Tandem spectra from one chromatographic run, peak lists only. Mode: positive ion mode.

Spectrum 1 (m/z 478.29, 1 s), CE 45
129.983	27
153.941	31
185.233	29
197.228	65
199.081	65
238.177	33
251.233	28
283.755	100
291.922	29
315.272	36
324.141	28
341.192	32
346.275	37
383.370	30
389.379	29
396.376	27
429.121	33
470.088	29

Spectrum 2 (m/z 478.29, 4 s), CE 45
129.048	27
163.992	30
182.964	27
197.229	100
199.081	75
218.776	30
234.005	25
236.762	25
252.029	31
283.755	56
300.103	27
372.133	28
385.034	34
418.217	26
437.946	32
438.803	28
442.712	33
448.522	26

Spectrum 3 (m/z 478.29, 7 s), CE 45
128.947	28
197.230	97
198.851	35
199.085	59
233.802	40
240.858	31
250.062	28
283.755	100
293.769	30
298.188	27
309.302	28
426.060	26
429.117	43
432.380	28
433.933	27
439.054	27
440.896	27
442.760	52

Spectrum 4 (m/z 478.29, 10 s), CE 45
155.040	25
197.225	78
199.084	46
235.774	24
283.755	100
300.237	27
364.235	38
366.753	27
428.882	26
434.418	35

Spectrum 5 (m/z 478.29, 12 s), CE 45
136.875	30
197.223	100
199.084	77
199.118	39
206.906	27
242.863	28
283.755	85
344.823	29
399.405	25
403.436	31
442.721	24
442.732	24
442.777	25

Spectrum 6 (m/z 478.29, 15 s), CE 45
121.917	27
151.055	26
197.226	97
199.082	54
226.003	27
249.241	27
281.279	23
283.755	100
305.821	26
310.047	23
320.828	26
429.116	35
442.689	38

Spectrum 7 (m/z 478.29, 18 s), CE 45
122.889	32
144.189	29
159.137	31
169.087	33
197.227	100
199.076	49
199.084	41
223.956	40
234.051	34
278.958	36
283.755	94
286.865	32
295.140	31
344.325	30
409.841	34
437.355	34
448.472	32

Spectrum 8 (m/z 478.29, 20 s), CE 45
123.083	29
137.090	29
167.098	26
176.973	27
197.230	79
199.074	73
217.126	28
268.203	24
283.755	100
290.878	31
300.731	27
315.839	26
327.376	25
383.684	26
429.120	33
469.459	25

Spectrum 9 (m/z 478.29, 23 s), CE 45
121.976	43
124.005	34
135.090	34
148.144	36
197.230	98
199.081	70
221.988	43
256.732	35
270.199	30
283.756	100
315.276	42
320.983	35
397.396	37
420.937	36
427.142	32

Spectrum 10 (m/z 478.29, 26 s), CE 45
192.187	36
197.229	100
199.079	68
220.102	35
235.823	34
249.040	34
283.754	72
329.865	33
348.687	35
371.068	31
378.422	30
427.226	37

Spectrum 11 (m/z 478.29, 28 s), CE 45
153.083	31
197.227	100
199.079	71
223.951	32
283.754	58
287.883	33
292.866	27
429.126	33
437.498	32

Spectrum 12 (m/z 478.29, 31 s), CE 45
143.153	27
172.049	29
180.139	28
197.225	100
199.086	47
199.146	33
252.309	23
252.313	23
267.238	33
281.763	27
283.756	78
294.240	28
308.832	31
318.287	31
341.082	33
429.130	37

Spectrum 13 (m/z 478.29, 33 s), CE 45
185.231	37
197.225	92
197.904	33
199.080	63
230.980	25
246.105	36
278.218	30
283.755	100
292.790	31
303.029	27
393.845	29
429.128	39
433.130	30
460.211	36
461.290	68
465.755	29

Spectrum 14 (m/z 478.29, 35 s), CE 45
135.922	31
143.061	28
148.866	30
149.045	31
164.007	26
171.213	30
191.093	25
197.219	88
199.080	73
225.811	33
283.755	100
345.113	29
439.501	28
442.724	38
442.743	49
460.191	49

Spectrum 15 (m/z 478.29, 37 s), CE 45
133.013	28
157.915	28
171.010	28
194.988	27
197.222	79
199.084	70
283.755	68
305.105	30
421.478	32
429.184	30
432.685	34
434.264	39
442.721	44
455.111	32
460.189	100

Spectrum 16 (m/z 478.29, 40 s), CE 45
142.816	26
168.902	21
181.951	19
194.829	18
197.221	69
199.080	39
218.824	22
227.872	20
251.782	19
281.953	20
283.755	46
297.126	20
423.933	22
434.262	49
436.715	19
438.929	20
450.207	28
460.188	100

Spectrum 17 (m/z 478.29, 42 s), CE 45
197.089	22
197.222	80
199.068	24
199.075	24
199.082	45
214.831	26
247.119	23
250.059	25
269.144	25
283.755	34
377.456	26
386.931	24
417.220	65
429.108	36
434.262	71
445.131	24
460.187	100
476.578	24

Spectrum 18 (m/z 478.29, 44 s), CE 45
125.864	29
138.043	26
197.222	100
198.770	27
199.085	63
213.763	30
277.319	35
283.754	48
329.204	41
372.349	45
403.376	25
417.219	81
429.105	37
434.262	77
442.726	44
445.155	26
449.283	60
460.188	79

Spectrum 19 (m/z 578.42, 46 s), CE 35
162.796	29
181.019	25
181.226	29
197.222	100
199.058	42
199.081	67
268.839	27
274.342	39
280.021	28
283.756	60
301.870	26
429.126	39
442.727	38
528.652	25

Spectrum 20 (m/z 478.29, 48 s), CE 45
136.983	21
162.159	22
164.094	18
164.205	23
196.895	20
197.138	26
197.218	72
199.073	59
283.755	35
328.322	37
346.197	20
371.421	22
372.349	100
434.263	37
460.189	29

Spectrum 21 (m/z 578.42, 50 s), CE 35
175.928	5
179.018	6
197.223	22
199.063	7
199.078	15
224.909	6
226.031	5
277.716	5
280.328	6
283.755	11
307.182	5
416.654	6
434.257	6
442.679	10
561.392	100
574.577	6

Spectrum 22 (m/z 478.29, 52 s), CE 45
128.081	31
137.832	36
140.933	32
145.039	32
147.834	34
177.163	32
197.223	100
199.079	66
246.121	32
249.151	34
256.264	53
283.755	55
328.322	45
368.312	35
372.349	79
419.245	34
442.735	47
460.190	40

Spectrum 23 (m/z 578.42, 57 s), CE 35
187.772	11
197.153	12
197.232	28
199.077	27
201.096	10
261.880	11
272.137	10
283.756	37
297.040	10
311.214	12
429.133	16
442.719	14
528.242	12
561.393	100

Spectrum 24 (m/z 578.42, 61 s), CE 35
195.774	40
197.226	100
199.080	95
199.100	33
202.206	38
221.903	36
243.801	38
248.988	36
254.900	34
283.754	46
361.156	35
367.046	38
429.150	44
442.749	46
486.000	32
561.392	39

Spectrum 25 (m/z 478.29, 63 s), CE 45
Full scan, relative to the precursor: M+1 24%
163.016	3
181.027	1
239.238	1
283.265	4
295.265	1
419.258	100

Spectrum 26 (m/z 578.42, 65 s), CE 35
147.980	27
178.223	30
183.982	35
197.228	81
199.078	81
210.902	32
253.261	28
256.264	39
278.190	33
278.960	31
283.755	100
284.244	31
300.292	97
310.777	32
345.106	25
429.155	45
477.810	27
504.350	29

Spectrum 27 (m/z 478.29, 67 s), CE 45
163.016	4
181.027	2
239.238	1
283.265	5
295.265	1
419.258	100

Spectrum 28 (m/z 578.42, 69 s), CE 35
172.217	16
197.225	68
199.074	34
211.114	18
229.944	16
274.040	17
283.755	53
300.176	15
300.291	100
317.217	16
371.223	18
421.269	16
429.157	23
442.201	15
443.369	19
520.831	16

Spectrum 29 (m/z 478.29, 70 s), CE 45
163.016	7
181.027	3
239.239	1
283.265	7
284.268	2
295.265	2
419.258	100
420.261	25

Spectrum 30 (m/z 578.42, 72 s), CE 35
151.921	33
174.034	32
176.982	29
187.041	33
197.227	100
199.075	70
199.116	35
227.075	38
272.974	34
283.756	70
288.282	31
340.979	35
351.021	39
391.675	39
435.881	34
442.710	31
448.543	35
561.000	31

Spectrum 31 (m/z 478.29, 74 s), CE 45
163.016	4
181.027	2
239.239	1
283.265	4
295.265	1
419.258	100

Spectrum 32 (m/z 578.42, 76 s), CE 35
175.027	31
194.943	34
197.225	100
199.027	31
199.078	75
279.860	30
283.756	52
284.297	93
318.764	33
370.222	27
423.697	38
426.165	36
429.161	38
431.017	31
458.421	37
485.211	38
501.895	30
522.930	29

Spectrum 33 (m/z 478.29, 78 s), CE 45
163.016	4
181.027	2
197.226	2
239.238	1
283.265	4
283.754	2
419.257	100

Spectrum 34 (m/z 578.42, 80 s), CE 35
147.835	7
197.226	17
197.973	6
199.080	8
242.952	5
283.757	10
284.297	100
301.828	6
321.208	16
337.662	6
380.935	5
406.924	7
410.696	6
429.162	7
433.219	6
442.746	7
507.096	5
560.469	34

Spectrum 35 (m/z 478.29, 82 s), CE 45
163.016	3
181.026	1
197.233	2
199.074	2
239.238	1
283.265	5
283.756	2
295.264	1
342.311	4
419.258	100

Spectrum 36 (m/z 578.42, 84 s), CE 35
197.228	29
199.078	12
199.995	8
211.771	9
225.841	8
227.237	8
244.931	9
253.298	9
283.755	25
284.296	100
302.139	8
321.207	18
349.259	8
411.913	8
433.020	9
453.745	7
477.269	7
560.468	46

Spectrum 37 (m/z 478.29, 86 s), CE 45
163.016	3
181.027	1
188.034	1
197.230	3
199.082	2
209.147	1
283.265	3
283.755	2
299.026	1
341.305	3
342.310	25
364.115	1
408.457	1
414.245	1
419.258	100
429.158	2
453.981	1

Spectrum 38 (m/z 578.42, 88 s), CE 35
148.050	24
156.107	27
167.020	25
197.231	88
199.077	62
202.778	25
228.969	24
255.183	27
261.755	28
283.756	86
284.297	100
289.232	28
338.673	26
371.793	28
429.176	48
447.849	29
454.135	31
477.988	25

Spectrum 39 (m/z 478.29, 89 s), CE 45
123.130	2
147.073	2
155.011	2
179.080	2
181.027	2
197.223	5
199.076	4
247.139	2
263.246	2
283.265	4
283.754	5
341.307	7
342.310	42
419.258	100
427.450	2
429.175	2
442.742	3
462.212	2

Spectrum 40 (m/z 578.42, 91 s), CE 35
197.228	94
199.080	100
283.757	82
309.941	35
316.093	34
339.356	37
365.894	44
389.149	36
390.111	39
431.281	37
469.209	36
524.289	32

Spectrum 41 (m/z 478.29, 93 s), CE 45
120.832	3
170.971	3
183.902	3
188.894	3
197.228	9
199.066	3
199.078	5
200.094	3
205.054	3
215.752	3
218.025	3
248.025	3
283.755	7
313.947	3
342.310	32
361.000	3
419.258	100
442.722	4

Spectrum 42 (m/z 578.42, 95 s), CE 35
184.108	30
184.110	30
197.227	99
199.083	96
216.012	37
225.101	38
228.964	37
265.755	38
278.691	39
283.755	100
342.806	33
375.942	34
390.809	43

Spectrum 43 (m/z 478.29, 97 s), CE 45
129.021	5
131.890	5
173.194	5
178.146	5
197.223	18
199.083	13
215.199	6
227.888	5
243.195	6
245.049	6
273.939	5
279.700	5
283.757	12
286.116	6
304.288	6
342.309	9
358.159	5
419.258	100

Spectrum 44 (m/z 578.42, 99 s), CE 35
170.052	33
188.223	28
197.225	94
199.082	84
217.164	34
276.738	36
283.755	100
284.295	44
331.788	33
342.182	38
400.708	36
429.174	43
486.007	29
495.251	34

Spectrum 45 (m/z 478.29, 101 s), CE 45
139.012	28
171.886	27
197.228	100
199.065	31
199.074	56
201.772	31
217.171	28
246.782	31
278.695	32
283.755	53
325.927	26
365.288	30
386.926	32
401.988	29
419.258	63
461.518	36

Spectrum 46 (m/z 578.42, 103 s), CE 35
178.137	33
185.192	31
197.226	100
199.078	65
210.964	32
220.061	29
238.240	37
250.195	33
262.754	31
283.757	65
328.691	32
355.085	29
369.166	31
373.977	29
413.411	30
522.419	47
525.472	30
571.594	32

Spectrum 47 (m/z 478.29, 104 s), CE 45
126.100	33
175.059	36
197.229	96
199.078	56
242.740	30
251.021	30
262.824	41
263.128	35
272.248	29
281.857	29
283.755	100
381.864	30
429.177	34
442.765	56

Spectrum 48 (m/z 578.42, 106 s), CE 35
168.146	28
174.147	31
197.226	100
199.066	30
199.080	72
259.097	32
283.756	48
284.296	60
329.328	36
339.097	28
403.868	27
429.182	46
489.553	31
489.581	28
524.553	34
528.857	27

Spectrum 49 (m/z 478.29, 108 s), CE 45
137.138	37
163.905	34
197.227	100
199.076	84
208.931	39
278.823	34
279.787	36
283.754	56
288.960	36
292.809	37
297.831	33
304.219	34
344.789	32
354.237	37
385.041	32
445.450	34
448.468	33
460.324	54

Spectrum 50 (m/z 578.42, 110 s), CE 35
176.212	32
197.225	100
199.082	70
217.901	35
240.737	36
280.089	42
283.755	74
303.322	32
318.795	31
354.348	37
403.158	31
418.449	36
470.071	35
473.998	35
474.951	36
492.730	36
514.739	33
563.109	33

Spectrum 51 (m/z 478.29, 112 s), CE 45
149.897	16
162.121	17
197.226	46
199.078	38
199.179	16
283.755	32
419.258	100
427.103	16
456.061	15

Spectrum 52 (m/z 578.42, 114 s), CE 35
196.772	29
197.224	84
199.076	48
201.151	29
208.997	29
242.112	26
249.204	29
283.755	100
299.921	26
408.392	29
429.164	48
442.746	29
472.564	27
543.494	32
561.080	32
563.464	33

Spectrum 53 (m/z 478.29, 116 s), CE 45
143.129	10
197.221	33
199.074	23
214.186	9
216.789	10
230.907	9
239.977	10
283.755	32
311.672	10
330.865	10
349.812	11
372.459	10
395.957	10
411.383	11
419.167	11
419.257	100
431.202	10
471.784	10

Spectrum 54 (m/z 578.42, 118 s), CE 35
150.898	34
166.796	34
187.063	37
197.220	100
199.078	87
211.000	33
211.053	34
244.032	41
263.948	35
283.756	73
328.901	41
347.020	34
370.983	34
395.755	32
429.180	54
442.748	48
442.907	50
559.561	42

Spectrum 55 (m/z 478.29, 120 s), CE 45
138.092	7
178.807	8
197.227	29
199.077	14
208.910	7
216.175	8
283.755	26
370.661	8
419.257	100
429.190	10
433.930	8
442.752	9

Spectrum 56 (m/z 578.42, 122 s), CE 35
156.969	31
159.924	29
167.128	33
197.225	100
198.785	32
199.080	55
224.813	33
228.204	33
276.763	32
280.830	34
282.305	40
283.754	79
310.742	29
353.432	30
368.806	32
442.742	40
540.650	35

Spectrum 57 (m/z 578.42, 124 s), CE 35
197.225	100
199.078	54
234.272	32
260.960	33
283.755	68
355.174	35
356.845	39
442.748	51
452.250	33
497.734	41
498.129	32
550.311	32

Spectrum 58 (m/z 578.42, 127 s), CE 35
197.222	98
199.084	78
251.258	28
251.273	28
283.756	100
305.311	32
305.946	32
406.364	27
412.942	23
429.198	40
554.913	26
557.966	30

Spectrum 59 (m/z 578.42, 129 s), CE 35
197.229	100
199.082	80
216.995	35
250.143	29
283.754	70
334.774	42
429.204	43
442.752	39
454.109	30
492.462	30
503.889	30

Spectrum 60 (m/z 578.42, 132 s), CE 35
156.191	34
197.222	100
199.084	51
283.756	71
444.098	33
457.095	29
473.435	30
495.898	29
544.676	32
546.624	31

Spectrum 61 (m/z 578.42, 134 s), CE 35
146.881	29
164.038	32
192.182	26
197.222	94
199.004	28
199.076	26
199.083	50
256.090	24
260.003	28
271.976	23
283.755	100
400.493	28
429.197	31
444.877	28
464.865	25
540.267	35
560.413	35
575.778	29

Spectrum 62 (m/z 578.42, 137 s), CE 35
175.793	24
192.781	23
197.226	74
199.072	28
199.079	27
200.189	27
238.975	23
262.908	32
283.755	100
289.965	26
405.192	25
429.197	38
442.354	26
442.768	34
442.967	29
465.990	28
489.405	26
537.451	47

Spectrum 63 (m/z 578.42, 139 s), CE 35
192.243	30
197.223	91
199.081	59
201.794	28
250.862	33
263.982	28
279.211	31
279.769	28
283.755	100
351.287	28
407.974	30
429.179	36
452.056	29
522.071	31
537.448	45
557.192	38

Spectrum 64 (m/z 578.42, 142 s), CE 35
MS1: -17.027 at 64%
165.957	30
169.129	23
180.150	26
196.063	30
197.229	74
199.078	59
237.918	28
253.924	24
260.036	28
276.857	32
283.755	47
293.031	29
337.775	29
410.946	28
429.183	31
453.357	26
461.464	27
560.409	100

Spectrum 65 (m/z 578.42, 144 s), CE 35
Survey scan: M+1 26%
152.969	5
184.074	21
190.935	5
197.227	14
199.059	5
199.078	12
203.159	5
220.986	5
275.051	5
283.755	16
293.083	5
422.390	5
426.988	5
429.184	5
442.769	7
466.830	6
509.765	5
560.410	100

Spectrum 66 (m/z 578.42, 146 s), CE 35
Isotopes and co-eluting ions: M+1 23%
152.948	3
172.003	3
184.074	17
197.230	10
199.086	5
283.755	5
294.863	3
328.187	3
362.975	3
409.223	3
429.191	3
431.055	3
442.761	3
469.339	3
478.839	3
512.759	3
517.859	3
560.410	100

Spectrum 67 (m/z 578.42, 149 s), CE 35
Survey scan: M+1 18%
150.156	2
158.176	2
161.850	3
184.074	17
197.229	9
199.067	3
199.079	6
205.768	2
205.923	3
283.756	4
302.803	3
325.800	2
398.004	3
429.184	3
442.745	3
464.526	3
560.410	100

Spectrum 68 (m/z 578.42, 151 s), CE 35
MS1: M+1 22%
167.125	3
180.189	3
184.074	17
197.227	12
199.079	8
202.848	3
265.107	3
276.776	4
283.756	7
286.794	4
367.663	3
471.712	3
488.542	4
560.409	100

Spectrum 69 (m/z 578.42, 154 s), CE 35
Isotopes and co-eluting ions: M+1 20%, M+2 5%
157.973	5
184.074	15
197.226	14
199.080	10
214.948	5
238.085	4
241.049	5
264.061	5
276.003	5
283.755	18
308.779	4
313.183	5
359.801	5
396.235	5
408.299	4
429.179	5
560.410	100
565.137	5

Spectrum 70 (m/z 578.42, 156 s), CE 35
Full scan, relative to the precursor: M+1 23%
168.950	7
183.846	9
184.074	14
193.967	8
194.075	7
194.946	8
195.063	8
197.228	23
199.080	18
217.266	7
282.299	8
283.755	28
356.437	8
385.836	8
523.015	9
530.995	8
560.411	100
574.840	9

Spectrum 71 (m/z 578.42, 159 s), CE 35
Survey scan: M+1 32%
184.015	11
196.132	11
197.230	40
199.084	19
207.898	11
250.733	11
277.140	11
279.783	11
283.753	19
376.384	11
381.271	12
429.184	20
441.179	16
560.409	100

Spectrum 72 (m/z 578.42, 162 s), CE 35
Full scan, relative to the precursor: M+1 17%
145.891	16
154.844	21
159.897	17
164.841	16
189.059	23
197.228	51
199.079	38
232.282	17
281.968	18
283.217	16
283.755	50
292.980	17
349.337	18
560.410	100

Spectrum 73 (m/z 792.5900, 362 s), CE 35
237.212	31
240.174	32
260.218	30
283.263	33
283.755	100
291.786	36
318.763	31
321.728	37
333.266	36
372.103	32
470.382	34
472.890	33
475.964	31
675.145	35

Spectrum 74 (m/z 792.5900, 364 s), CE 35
278.936	51
283.755	100
309.720	44
415.885	46
428.445	50
536.531	52
546.626	55
559.102	54
565.097	50
592.560	47
632.581	62

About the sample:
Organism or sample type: Homo sapiens
Mass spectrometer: Thermo LTQ XL
This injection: method: reversed phase C18 UPLC, LTQ XL; material: lung tissue; chromatography: Reversed phase; ACQUITY UPLC BEH C18 (50 x 2.1mm,1.7um)
Dataset: Tissue Lipidomic Profiling for Detection of Non-Small Cell Lung Cancer
Accession: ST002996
